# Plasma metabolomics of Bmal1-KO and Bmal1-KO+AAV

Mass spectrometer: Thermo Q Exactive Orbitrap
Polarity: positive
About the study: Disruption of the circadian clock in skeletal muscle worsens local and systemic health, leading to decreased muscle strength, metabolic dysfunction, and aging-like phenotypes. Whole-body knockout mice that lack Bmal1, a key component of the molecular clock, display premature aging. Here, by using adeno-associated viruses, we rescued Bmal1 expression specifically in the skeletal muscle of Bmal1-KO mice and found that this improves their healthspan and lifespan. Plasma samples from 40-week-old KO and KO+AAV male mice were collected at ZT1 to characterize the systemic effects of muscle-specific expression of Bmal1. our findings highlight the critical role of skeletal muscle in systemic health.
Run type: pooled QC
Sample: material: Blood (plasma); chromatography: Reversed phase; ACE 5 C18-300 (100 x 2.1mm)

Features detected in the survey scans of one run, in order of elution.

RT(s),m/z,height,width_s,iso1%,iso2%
928,802.530,4.9e4,14,-,-
928,409.246,3.5e4,5,-,-
929,90.507,2.2e5,6,-,-
929,352.319,1.2e5,3,25,-
929,149.096,3.4e4,8,-,-
930,391.340,2.6e5,7,-,-
930,91.505,8.9e4,3,-,-
930,767.533,8.0e4,23,39,-
930,705.581,6.1e4,43,-,-
931,195.122,2.2e5,8,-,-
931,413.322,8.6e4,6,-,-
931,392.343,7.0e4,7,-,-
932,185.189,5.9e4,5,-,-
932,343.284,3.5e5,45,48,-
932,283.262,5.7e4,10,-,-
932,352.792,3.6e4,4,-,-
932,217.158,8.6e4,4,-,-
932,478.329,8.4e4,93,-,-
932,303.231,6.9e4,4,28,-
933,399.263,3.6e4,5,-,-
933,91.505,9.8e4,1,-,-
933,225.090,3.7e4,4,-,-
934,222.156,3.7e4,5,-,-
935,202.143,3.4e4,13,-,-
935,464.357,8.7e4,3,27,-
935,251.046,1.4e5,4,16,-
936,399.382,3.6e4,13,-,-
936,363.171,3.9e4,3,-,-
936,84.081,2.5e5,2,-,-
936,347.314,1.9e5,7,26,-
936,133.086,3.5e4,8,-,-
936,255.231,1.3e5,12,25,-
936,91.505,9.5e4,3,-,-
936,402.320,5.7e4,3,19,-
936,344.288,4.7e4,7,-,-
937,369.300,1.0e5,7,26,-
937,226.097,3.7e4,4,-,-
938,405.749,4.9e4,7,-,-
938,407.181,4.7e4,31,-,-
938,84.081,2.5e5,2,-,-
938,457.349,5.8e4,4,-,-
938,388.341,9.2e4,8,-,-
939,71.086,3.9e4,1,-,-
939,409.370,1.7e5,3,18,-
939,77.999,9.1e4,32,-,-
939,129.054,5.3e4,13,-,-
940,391.340,1.6e5,4,-,-
940,98.014,1.9e5,128,-,-
940,393.296,7.4e4,7,-,-
940,392.343,4.1e4,4,-,-
940,289.273,3.8e4,5,-,-
941,241.179,3.5e4,19,-,-
941,91.505,9.7e4,3,-,-
941,408.249,8.5e4,53,-,-
941,90.009,4.9e4,6,-,-
941,259.190,4.5e4,9,-,-
942,311.294,3.8e4,3,-,-
942,459.243,5.3e4,33,-,-
942,399.764,3.4e4,8,-,-
943,767.538,3.3e4,6,-,-
943,90.507,2.4e5,9,-,-
943,399.262,4.2e4,7,-,-
944,91.505,1.0e5,3,-,-
944,107.070,1.9e5,8,-,-
944,320.315,6.6e4,8,-,-
944,84.081,2.5e5,7,-,-
944,398.841,3.9e4,2,-,-
945,303.288,7.5e4,7,-,-
945,89.060,7.5e4,26,-,-
945,392.343,4.4e4,4,-,-
945,325.270,4.2e4,4,-,-
945,773.583,8.5e4,113,-,-
945,768.585,3.5e4,12,-,-
946,347.314,1.3e5,4,31,-
946,365.344,1.1e5,3,-,-
946,372.100,9.3e4,3,-,-
946,793.589,3.9e4,8,-,-
946,371.100,2.0e5,4,-,-
946,373.098,4.7e4,3,-,-
946,537.151,3.3e4,2,-,-
946,554.174,2.8e5,3,53,36
946,519.137,3.8e4,6,-,-
946,794.606,6.4e4,26,-,-
946,432.763,4.9e4,7,-,-
947,84.081,2.4e5,4,-,-
947,200.164,4.3e4,3,-,-
948,91.505,8.6e4,3,-,-
948,405.749,4.2e4,2,-,-
949,199.205,5.1e4,9,-,-
949,373.366,4.2e4,10,-,-
950,109.022,3.7e5,4,-,-
950,91.505,9.6e4,3,-,-
950,413.323,4.7e4,3,-,-
950,90.507,2.1e5,2,-,-
950,392.343,3.4e4,4,-,-
950,420.331,6.5e4,3,-,-
951,768.593,3.5e4,3,-,-
951,87.044,6.3e4,2,-,-
951,84.081,2.5e5,11,-,-
951,235.205,1.4e5,7,-,-
951,347.314,1.4e5,4,28,-
951,744.546,4.7e4,8,-,-
952,774.591,3.3e4,11,-,-
952,90.507,2.2e5,2,-,-
952,109.022,3.5e5,8,-,-
952,91.505,1.1e5,1,-,-
953,402.320,3.4e4,3,-,-
953,270.278,1.1e5,4,22,-
954,90.507,2.4e5,12,-,-
954,91.505,9.3e4,2,-,-
954,303.288,5.2e4,3,-,-
955,793.591,4.5e4,9,-,-
956,297.278,3.6e4,6,-,-
956,347.314,1.4e5,4,28,-
956,419.248,7.2e4,38,-,-
957,339.288,4.4e4,14,-,-
957,418.746,1.3e5,42,-,-
958,91.505,9.1e4,2,-,-
958,772.582,1.8e5,116,-,-
958,781.051,4.0e4,6,-,-
958,452.239,3.5e4,3,-,-
959,109.022,2.8e5,1,-,-
960,352.290,4.1e4,8,-,-
960,109.022,3.1e5,2,-,-
960,91.505,9.8e4,3,-,-
960,320.315,5.2e4,4,-,-
960,83.081,3.3e4,6,-,-
960,420.760,4.6e4,18,-,-
961,99.014,1.1e5,15,-,-
961,109.022,2.9e5,2,-,-
962,216.159,4.8e4,6,-,-
962,200.164,1.1e5,4,-,-
963,198.148,3.8e4,4,-,-
963,769.549,6.4e4,19,-,-
965,199.205,4.9e4,13,-,-
965,90.507,2.1e5,1,-,-
965,256.262,1.2e5,4,-,-
965,91.505,9.1e4,2,-,-
965,109.022,3.0e5,9,-,-
965,794.608,6.0e4,8,31,-
966,303.288,5.3e4,4,-,-
966,405.748,3.3e4,3,-,-
966,91.505,9.2e4,1,-,-
967,91.505,8.8e4,1,-,-
967,237.184,4.3e4,4,-,-
967,398.841,3.9e4,5,-,-
967,332.278,2.8e5,4,-,-
967,337.234,1.0e5,4,-,-
967,259.189,7.7e4,5,-,-
967,241.179,3.7e4,10,-,-
968,354.335,5.5e4,4,-,-
968,443.409,8.8e4,85,-,-
968,91.505,1.0e5,2,-,-
968,333.281,6.4e4,4,-,-
969,445.333,8.2e4,24,-,-
969,424.396,4.8e4,26,-,-
971,313.273,9.1e4,4,21,-
971,282.278,8.0e4,4,24,-
971,84.081,2.5e5,14,-,-
971,234.132,4.4e4,7,-,-
971,331.283,1.4e5,4,-,-
971,90.507,2.3e5,4,-,-
972,794.601,4.8e4,22,-,-
972,94.546,3.9e4,9,-,-
973,91.505,1.0e5,4,-,-
973,109.022,2.8e5,3,-,-
973,744.545,1.0e5,41,-,-
973,462.360,7.9e4,25,-,-
975,91.505,1.1e5,2,-,-
976,768.549,5.6e4,37,-,-
976,442.406,2.6e5,100,-,-
976,91.505,1.1e5,1,-,-
977,158.961,4.0e4,1,-,-
977,199.987,3.7e4,15,-,-
977,84.081,2.4e5,11,7,-
977,750.541,1.3e5,22,52,-
977,99.014,8.9e4,20,-,-
978,87.044,6.2e4,3,-,-
978,385.331,3.6e4,3,-,-
978,90.507,2.5e5,12,-,-
980,745.550,5.3e4,34,-,-
981,770.558,4.0e4,8,-,-
983,109.022,2.5e5,3,-,-
984,91.505,8.9e4,1,-,-
985,831.570,2.9e5,36,-,-
985,793.591,3.4e4,10,-,-
985,89.008,5.8e4,58,-,-
985,398.339,7.5e4,63,-,-
986,91.505,1.0e5,3,-,-
986,213.221,3.6e4,13,-,-
986,158.961,3.6e4,3,-,-
986,100.510,1.5e5,72,-,-
986,108.518,1.1e5,50,-,-
986,769.551,6.2e4,12,-,-
986,308.293,3.5e4,3,-,-
987,84.081,2.5e5,7,-,-
987,90.507,2.9e5,18,-,-
989,109.022,2.3e5,23,-,-
989,91.505,1.1e5,2,-,-
990,852.546,3.9e4,16,-,-
990,112.520,1.3e5,73,-,-
991,358.366,4.9e4,5,34,-
992,283.262,3.3e4,16,-,-
992,199.987,4.7e4,1,-,-
992,158.961,3.7e4,1,-,-
992,91.505,1.0e5,2,-,-
992,89.507,3.3e5,2,-,-
992,437.230,4.5e4,28,-,-
993,87.044,6.5e4,6,-,-
993,91.505,1.0e5,2,-,-
994,99.512,3.6e5,124,-,-
994,117.028,3.4e4,3,-,-
994,383.366,2.8e5,36,31,6
994,109.516,5.3e4,2,-,-
995,110.522,2.8e5,15,-,-
995,89.507,3.0e5,3,-,-
995,158.961,5.3e4,2,-,-
996,91.505,1.0e5,3,-,-
996,419.314,3.6e4,21,-,-
996,794.565,6.8e4,15,-,-
997,769.545,4.9e4,1,-,-
998,95.044,4.4e4,2,-,-
998,89.507,3.2e5,6,-,-
999,130.533,4.9e4,5,-,-
999,794.603,3.4e4,3,-,-
999,91.505,1.2e5,5,-,-
999,392.286,1.5e5,11,-,-
999,769.545,6.7e4,5,-,-
1000,769.555,7.1e4,18,-,-
1000,814.620,5.3e4,70,36,-
1001,407.345,5.7e4,1,-,-
1001,102.066,3.5e4,10,-,-
1001,768.586,7.9e4,31,-,-
1001,115.574,5.8e4,11,-,-
1001,413.265,3.7e4,6,-,-
1002,114.017,7.4e4,44,-,-
1002,793.589,4.1e4,19,-,-
1002,770.060,5.1e4,17,-,-
1002,83.080,3.8e4,15,-,-
1003,91.505,9.6e4,2,-,-
1003,90.507,2.6e5,1,-,-
1003,716.520,1.9e5,17,46,-
1004,794.554,6.4e4,2,-,-
1004,795.565,5.6e4,11,-,-
1004,367.333,3.1e5,15,31,-
1004,332.330,5.5e4,13,-,-
1004,90.507,2.7e5,3,-,-
1005,628.192,3.0e5,2,52,40
1005,89.507,2.4e5,2,-,-
1006,310.309,4.2e4,72,-,-
1006,742.533,1.3e5,15,-,-
1007,754.534,5.2e4,27,-,-
1007,89.507,2.5e5,2,-,-
1007,743.536,6.7e4,15,-,-
1008,90.507,2.5e5,2,-,-
1008,794.566,7.1e4,11,-,-
1008,807.066,3.6e4,3,-,-
1008,140.107,4.5e4,29,-,-
1008,83.081,4.3e4,4,-,-
1008,214.179,4.1e4,3,-,-
1008,229.180,3.7e4,4,-,-
1008,755.538,3.4e4,9,-,-
1009,83.040,4.4e4,1,-,-
1009,95.061,4.0e4,4,-,-
1009,244.190,2.9e5,4,-,-
1009,209.153,1.8e5,3,16,-
1009,208.169,1.7e5,3,-,-
1009,408.306,1.4e5,3,24,-
1009,191.142,8.0e4,3,-,-
1009,170.096,4.0e4,23,-,-
1009,229.142,3.9e4,12,-,-
1009,242.174,3.5e4,3,-,-
1009,198.185,1.4e5,3,13,-
1009,193.158,7.2e4,4,-,-
1009,173.132,7.0e4,3,-,-
1009,424.396,4.0e4,15,-,-
1009,192.138,3.4e4,16,-,-
1009,89.507,2.0e5,2,-,-
1009,91.505,1.1e5,2,-,-
1009,209.176,4.5e4,3,-,-
1010,245.193,4.3e4,3,-,-
1010,163.148,3.5e4,6,-,-
1010,321.314,4.2e4,5,-,-
1010,207.123,5.1e4,30,-,-
1010,90.507,2.7e5,3,-,-
1010,89.507,2.4e5,5,-,-
1010,792.593,7.7e4,136,-,-
1010,139.987,7.7e4,88,-,-
1011,836.608,1.4e5,65,-,-
1011,90.977,7.0e4,20,-,-
1011,140.068,2.6e5,21,-,-
1011,526.430,3.5e4,13,-,-
1012,250.118,3.3e4,2,-,-
1012,91.505,1.1e5,2,-,-
1012,193.143,3.9e4,10,-,-
1012,90.507,2.7e5,2,-,-
1012,127.086,5.3e4,25,-,-
1013,102.536,3.5e4,12,-,-
1013,120.025,1.3e5,103,-,-
1013,109.076,8.8e4,41,-,-
1013,165.113,1.8e5,32,-,-
1013,121.023,5.7e4,12,-,-
1013,239.148,5.0e4,23,-,-
1013,790.621,3.8e4,27,-,-
1013,407.344,3.3e4,6,-,-
1013,811.662,6.3e4,40,-,-
1013,766.573,1.5e5,32,-,-
1013,83.040,4.8e4,2,-,-
1014,833.584,1.7e5,62,-,-
1014,102.128,6.5e4,22,-,-
1014,837.615,6.3e4,25,84,-
1014,781.051,5.8e4,22,-,-
1014,137.107,4.2e4,28,-,-
1014,151.035,3.9e4,8,-,-
1014,814.687,8.6e4,56,-,-
1014,94.065,7.1e4,29,-,-
1014,108.023,3.6e4,3,-,-
1015,813.681,1.7e5,65,-,-
1015,848.537,8.1e4,22,-,-
1015,133.032,5.2e4,4,-,-
1015,802.530,4.6e4,10,-,-
1015,100.076,9.7e4,109,-,-
1015,832.580,3.4e5,89,-,-
1015,762.587,3.0e5,56,-,-
1015,186.980,1.5e5,25,-,-
1015,226.011,1.3e5,14,-,-
1015,778.530,1.2e5,12,-,-
1015,228.007,5.6e4,13,-,-
1015,143.081,4.3e4,25,-,-
1015,119.081,4.1e4,13,-,-
1015,105.042,3.3e5,11,-,-
1015,90.507,2.7e5,3,-,-
1015,97.076,2.4e5,20,-,-
1015,91.505,1.2e5,3,-,-
1015,767.576,7.4e4,37,-,-
1015,797.524,6.0e4,27,-,-
1015,102.066,5.0e4,10,-,-
1015,905.592,4.2e4,9,-,-
1015,304.299,4.7e4,6,-,-
1016,80.050,8.4e4,113,-,-
1016,132.531,3.5e5,22,-,-
1016,181.988,7.1e4,47,-,-
1016,133.530,5.3e4,13,-,-
1016,110.060,3.7e4,21,-,-
1016,123.091,1.6e5,78,-,-
1016,122.096,8.8e4,24,-,-
1016,81.521,5.3e4,13,-,-
1016,142.122,4.8e4,21,-,-
1016,796.520,1.1e5,25,-,-
1016,769.545,6.4e4,3,-,-
1016,102.074,4.7e4,16,-,-
1016,104.107,4.6e4,4,-,-
1016,849.542,4.2e4,13,-,-
1016,207.159,4.0e4,21,-,-
1017,189.113,3.8e4,33,-,-
1017,136.112,5.4e4,22,-,-
1017,74.097,7.6e4,20,-,-
1017,763.591,6.3e4,25,-,-
1017,89.071,4.8e4,19,-,-
1017,770.552,3.4e4,4,-,-
1017,734.567,2.0e5,27,-,-
1017,794.564,6.6e4,5,-,-
1017,130.065,5.3e4,27,-,-
1017,224.127,5.1e4,20,-,-
1017,828.547,3.9e4,12,-,-
1018,248.170,5.9e4,26,-,-
1018,782.057,4.1e4,7,-,-
1018,111.522,3.1e5,117,-,-
1018,89.507,2.1e5,6,-,-
1018,113.017,2.0e5,132,-,-
1018,122.547,1.3e5,17,-,-
1018,132.035,9.3e4,17,-,-
1018,116.107,7.1e4,53,-,-
1018,88.112,6.4e4,16,-,-
1018,628.537,6.2e4,9,35,-
1018,184.985,3.8e5,53,-,-
1018,312.325,1.1e5,5,-,-
1018,86.097,7.3e4,4,-,-
1018,156.990,4.4e4,6,-,-
1018,156.042,4.3e4,12,-,-
1018,118.122,4.1e4,9,-,-
1018,94.546,3.5e4,5,-,-
1018,800.612,5.8e4,32,-,-
1018,796.585,5.3e4,12,-,-
1018,139.086,3.8e4,29,-,-
1018,132.102,3.5e4,15,-,-
1018,858.595,3.3e4,6,-,-
1019,230.139,2.0e5,46,-,-
1019,904.587,1.0e5,9,-,-
1019,735.569,9.4e4,24,-,-
1019,536.164,7.7e4,22,50,37
1019,887.564,6.5e4,10,54,-
1019,779.535,5.7e4,10,-,-
1019,792.585,5.0e4,2,-,-
1019,774.592,5.0e4,28,-,-
1019,798.529,4.4e4,11,60,-
1019,770.562,3.5e4,10,-,-
1019,815.693,3.9e4,15,-,-
1019,789.614,1.6e5,41,-,-
1019,769.556,6.3e4,4,-,-
